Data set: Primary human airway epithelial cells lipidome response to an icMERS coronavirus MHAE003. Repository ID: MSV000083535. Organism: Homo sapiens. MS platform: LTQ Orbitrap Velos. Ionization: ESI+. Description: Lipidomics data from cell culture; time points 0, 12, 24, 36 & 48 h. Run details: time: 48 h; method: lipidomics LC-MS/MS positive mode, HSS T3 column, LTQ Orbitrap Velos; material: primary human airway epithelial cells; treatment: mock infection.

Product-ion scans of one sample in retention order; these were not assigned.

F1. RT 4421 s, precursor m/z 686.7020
strong (>30%): 592.8081
medium (5-30%): 668.7221 378.3907 431.2173 429.2231 377.4486 628.4880
weak (<5%): 430.2218 523.6162 669.7563 357.1648 546.7731 629.6627

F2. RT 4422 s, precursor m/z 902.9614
strong (>30%): 666.8994 885.0927 665.9215 886.0824
medium (5-30%): 603.6866 868.1027 884.1824 847.0951 790.1169 664.9238 547.7202
weak (<5%): 788.9926 867.1458 845.1154 578.8237 856.2402 873.3339 575.8377 356.4103 875.1467 590.7354 592.8357 846.2642 843.0604 618.7798 815.0969 577.6804 667.9016 564.7347 562.9304 566.8035 604.7936 605.8262

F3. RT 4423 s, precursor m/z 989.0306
strong (>30%): 691.8441 973.1251 974.1343 717.8699 578.6064 934.9810 690.7441 689.7477 606.6633 579.6781 716.7859 607.6561 688.8080
medium (5-30%): 663.8403 592.8807 577.6771 662.8484 605.7703 635.7338 634.7479 956.1890 734.9845 715.8993 733.9479 687.8077 931.1193 633.6904 661.7800 907.2399 528.6390 580.7529 934.1010 974.9911 921.1790 748.9418 933.0253

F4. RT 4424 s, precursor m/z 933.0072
strong (>30%): 933.0113
medium (5-30%): 217.1221 915.0106 95.0846 520.5813 608.9985 248.2088 174.1520 475.9920 352.1611 720.4100 199.8058 179.9872 324.3957

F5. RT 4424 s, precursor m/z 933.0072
strong (>30%): 916.0944 898.1234 915.1602
medium (5-30%): 880.1132 914.2783 897.4276 876.9524
weak (<5%): 633.7382 356.7083 878.0742 217.1181 606.8939 873.1974 578.7614 858.0775 857.1802 634.7128 242.1920 888.0707 662.8382 870.1099 898.8680 875.1516 910.2732 931.0724 923.6393 579.8735 859.1279 632.9362 649.0009 664.6591 872.2628

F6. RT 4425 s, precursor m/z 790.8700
strong (>30%): 592.8231 774.0161 773.0831
medium (5-30%): 605.7098 300.3762 534.7701 593.7204 772.4084
weak (<5%): 535.7833 282.2730 730.9203

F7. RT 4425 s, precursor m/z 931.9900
strong (>30%): 914.1862 915.1964 897.1638
medium (5-30%): 913.2118 217.2047 876.1042 896.1602 879.1965 872.0798 871.2782 606.7705 578.7875
weak (<5%): 898.1370 902.2097 620.5883 631.8138 888.2062 899.2324 875.0618 259.2439 895.1821 874.0645 886.1923 325.3969 873.1326 675.9082 592.7866 632.6971 900.1241 633.8089 663.8990 634.8965 494.5111 353.4352 510.7126 563.6281

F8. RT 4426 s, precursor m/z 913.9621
strong (>30%): 896.1438
medium (5-30%): 878.1140 895.1162 897.1530 858.0781 856.1752 854.1655
weak (<5%): 872.2081 882.1700 830.1377 855.0955 843.9982 840.1584 859.0830 812.0164 838.2367

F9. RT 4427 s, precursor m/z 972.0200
strong (>30%): 954.1581 915.0668 955.1348 916.0669
medium (5-30%): 953.1901 936.1802 715.7815 937.1155 914.0972 912.1774 687.9098 940.2556 898.1697 917.1359 689.8652 938.1393
weak (<5%): 913.1700 927.2499 577.6444 605.7148 926.2441 911.1234 939.1946 646.8754 944.2104 633.7504 660.7695 924.2341 956.0414 551.6090 703.8336 828.0474 617.4482 635.1755 844.0302 860.0413

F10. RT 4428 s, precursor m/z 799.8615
strong (>30%): 781.9967
medium (5-30%): 668.9199 517.6778 668.0139 743.9768 561.7212 547.7570 782.9049 559.7543 673.9584 688.0392 701.9615 666.9744 645.9579 659.9308 716.0117 617.8083 589.7026 435.5344 533.7703 505.7390 631.8167 519.7197 491.6932 531.8586 575.8506 545.7441 477.6779
weak (<5%): 730.0029 421.6717 603.8254 698.0057 461.7165 295.3410 571.8702 770.0879

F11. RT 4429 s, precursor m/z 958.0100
strong (>30%): 940.1431 941.1244
medium (5-30%): 922.1692 939.2211 902.1586 898.1047 923.1455 899.2721
weak (<5%): 925.2617 900.1367 926.2328 856.0854 901.1437 916.2059 356.3995 912.2189 930.2146 634.6699 915.1562 914.0320 928.0315 674.9037 689.9708 885.1566

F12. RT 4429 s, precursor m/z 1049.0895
strong (>30%): 936.8375 992.8983 1049.0967
medium (5-30%): 935.8310 131.0703 880.7727 629.5191
weak (<5%): 991.8976 113.0598 1031.0533 109.1010 123.1177

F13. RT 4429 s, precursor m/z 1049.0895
strong (>30%): 993.0710
medium (5-30%): 937.0488 992.2188 1031.1891
weak (<5%): 993.8171 629.6631 936.2050

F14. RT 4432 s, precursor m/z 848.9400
strong (>30%): 830.2776 591.9060
medium (5-30%): 535.8389 590.9286 831.2714 534.8364

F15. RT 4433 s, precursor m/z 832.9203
strong (>30%): 816.0865 815.0802
medium (5-30%): 576.7917 520.7690 590.8059 734.9760 548.8079 798.0233

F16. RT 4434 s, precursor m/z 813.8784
strong (>30%): 795.9972
medium (5-30%): 757.9277 687.8884 589.8849 755.9719 561.8292 744.0187 730.0208 673.9404 631.8849 184.0773 603.8004 715.9305 659.8368 463.5654 505.7087 645.9076 575.7485 519.7425 547.7706 701.8810 477.5335 545.6821 533.6766 491.6815 617.8784 531.7551 379.4563 435.6646
weak (<5%): 796.9752 739.9720 771.8879 267.3156 559.8563 544.7200 778.0779

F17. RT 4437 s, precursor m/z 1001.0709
strong (>30%): 983.2067
medium (5-30%): 945.1588 984.2605 954.1919 966.2761 941.2157 969.1331 965.1971
weak (<5%): 956.3971 703.8370 943.1095 944.0375 729.9337 677.8562 601.7133 660.9197 967.2767 957.3064 748.8315 973.3639

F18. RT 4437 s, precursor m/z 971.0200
strong (>30%): 954.1854 953.2217
medium (5-30%): 915.1052 936.2335 952.2501 914.1282
weak (<5%): 935.1357 913.3263 687.8262 897.0127 939.2925 916.1240 955.1985 925.0411 911.1577 647.9163 702.8107

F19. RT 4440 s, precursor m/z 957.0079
strong (>30%): 939.2167 940.1748
medium (5-30%): 938.3086 921.2598 901.0370 922.2666 915.0474
weak (<5%): 899.1947 925.1807 843.1986 900.0732 897.2595 913.2603 911.1268 688.8058 898.2847 881.2274 617.6561 855.1750 902.0444 690.0148 869.2303

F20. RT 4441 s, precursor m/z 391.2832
strong (>30%): 279.1414 149.0180 113.0905
medium (5-30%): 166.9524 261.0118 71.1054 373.3833
weak (<5%): 279.8119

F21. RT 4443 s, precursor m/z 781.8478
strong (>30%): 664.7321
medium (5-30%): 352.3932 118.1226 646.7221

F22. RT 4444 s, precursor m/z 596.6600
strong (>30%): 596.6682
medium (5-30%): 357.3913 577.6450 358.3967 339.3813
weak (<5%): 356.3861 353.3973 326.3890 338.3831 192.9750 105.0986 383.3473 282.3157 565.4123 131.0692 196.7757 106.9478 108.1055 91.0840 91.8603

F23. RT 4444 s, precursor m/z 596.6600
strong (>30%): 358.4414 356.4416
medium (5-30%): 577.8549 578.7098
weak (<5%): 359.3166

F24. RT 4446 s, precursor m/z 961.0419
strong (>30%): 944.0685 926.1066 943.2113
medium (5-30%): 942.2065 900.1758 908.1522 925.1904 944.8833 606.8646 899.1956
weak (<5%): 898.2169 635.8674 901.1925 905.1521 946.0400 903.0463 915.2012 933.0485 917.2994 929.1390 906.0493 647.5994 924.3416 902.0656 930.1974 577.5226 919.1061 904.2336 622.9243 793.9827 620.7783 662.7350 848.1094 661.7693 946.9908 687.8796

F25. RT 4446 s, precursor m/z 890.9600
strong (>30%): 201.1264 300.3258 259.2054 872.9450 298.3115
medium (5-30%): 356.3850 95.0850 106.9057 663.7192 323.0042 402.8366 696.4680 152.8480 586.8409 187.9429 126.0350 110.0280 168.1699

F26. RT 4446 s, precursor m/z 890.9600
strong (>30%): 874.0859
medium (5-30%): 873.2062 201.1237 872.2804 856.1384
weak (<5%): 838.1348 259.1907 855.4888 606.7266

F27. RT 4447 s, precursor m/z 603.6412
strong (>30%): 585.6362 586.5807
medium (5-30%): 545.5844 265.2309 324.0855 529.6309 567.7430 561.6090 547.6769 165.1779 543.4867 333.2622
weak (<5%): 421.4832 207.1821 151.1172 533.7285 571.6063 477.5822 587.7159 559.7744 351.3748 461.3119 249.2260 393.4420 546.7485 557.5559 389.3411 527.6140 339.3280 568.5547 255.2349 407.4908 445.4278 544.4762 305.3250 341.3689

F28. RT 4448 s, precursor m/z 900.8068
strong (>30%): 664.8911
medium (5-30%): 883.1388 843.0818 882.1324 884.1843 851.1006
weak (<5%): 869.0786 842.0667 665.7092 858.1567 865.1591

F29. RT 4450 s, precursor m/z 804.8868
strong (>30%): 804.8894 300.3259
medium (5-30%): 296.3311
weak (<5%): 786.8790 282.3156 272.2949 328.3572 356.3885 244.2639 268.3001

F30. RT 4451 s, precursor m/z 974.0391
strong (>30%): 958.1621 940.2062 957.2245
medium (5-30%): 956.2844 920.0070 675.7587 922.2863 939.3409 677.7368 651.7725 912.2329 917.0692 649.7904 703.9264 919.2183 217.1592 915.0883
weak (<5%): 900.2111 938.3452 918.0854 916.0901 943.1011 944.3153 959.0558 946.2030 674.8299 618.7084 897.1677 945.2173 603.8573 942.3342 259.2531 676.9050 592.8234 619.8561 653.0181

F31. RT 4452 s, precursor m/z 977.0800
strong (>30%): 959.1600
medium (5-30%): 941.1195 942.1675 677.7845 960.1877 703.7468 922.0007
weak (<5%): 577.6152 921.1320 675.8525

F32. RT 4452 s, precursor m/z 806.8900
strong (>30%): 806.8963
medium (5-30%): 300.3257 301.3291
weak (<5%): 297.3342 296.3307 302.3322 788.8839 282.3154 283.3188 272.2948 273.2977 329.3603 328.3575 298.3380 787.8828 357.3911

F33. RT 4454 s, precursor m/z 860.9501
strong (>30%): 844.0366 843.1007
medium (5-30%): 548.7672 590.7462 578.8723
weak (<5%): 370.3901 576.7411 594.7975 841.8397 604.8443 579.7255 538.8325 534.7135

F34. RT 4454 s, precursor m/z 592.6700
strong (>30%): 592.6743
weak (<5%): 338.3777

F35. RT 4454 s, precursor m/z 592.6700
strong (>30%): 468.7434

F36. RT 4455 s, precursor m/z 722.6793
strong (>30%): 632.7061 338.3773
medium (5-30%): 352.3919 576.6436 703.7890 324.3640 296.3309 465.5326 624.6448
weak (<5%): 608.6619 221.9871 664.7208 619.7517 268.9778 516.1885 540.0798 499.5715 408.4697 601.2635 315.2325 430.2168 437.4883 292.2701 504.7439 265.8203 272.1675 234.2816 317.9092 521.9377 521.8937

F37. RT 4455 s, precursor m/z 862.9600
strong (>30%): 862.9646
weak (<5%): 844.9418 843.9462 549.6177 605.6781 171.1128 534.5981 577.6468 550.6214 591.6608 788.8718 282.3167 606.6884 548.6129 760.8348 124.1120 535.6001 746.8104 203.1404 732.7985 774.8334 590.6509 596.6557 647.7350 620.6974 619.6830 338.3755 578.6557 539.5895

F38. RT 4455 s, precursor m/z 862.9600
strong (>30%): 845.1707 844.1359 846.0870
medium (5-30%): 356.4286 549.8489

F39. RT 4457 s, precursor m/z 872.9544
strong (>30%): 855.1172 856.1444 636.8135
medium (5-30%): 774.9824 838.1448 687.7924 815.0612 817.0050 588.7807 816.0220 573.7018 560.8019 831.0919 854.0691 837.1520
weak (<5%): 845.0913 789.0231 604.7874 841.0342 184.0555 813.1521 618.8213 690.8705 566.7805 829.1517 616.8295 773.9235 814.3173 843.2117 648.7969 368.4042 561.7633 857.1184 704.8762 839.1548 619.9233

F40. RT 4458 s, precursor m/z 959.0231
strong (>30%): 925.1801 943.1523
medium (5-30%): 942.1893 924.5664 907.2285 941.2812
weak (<5%): 886.2463 538.7017 926.1370
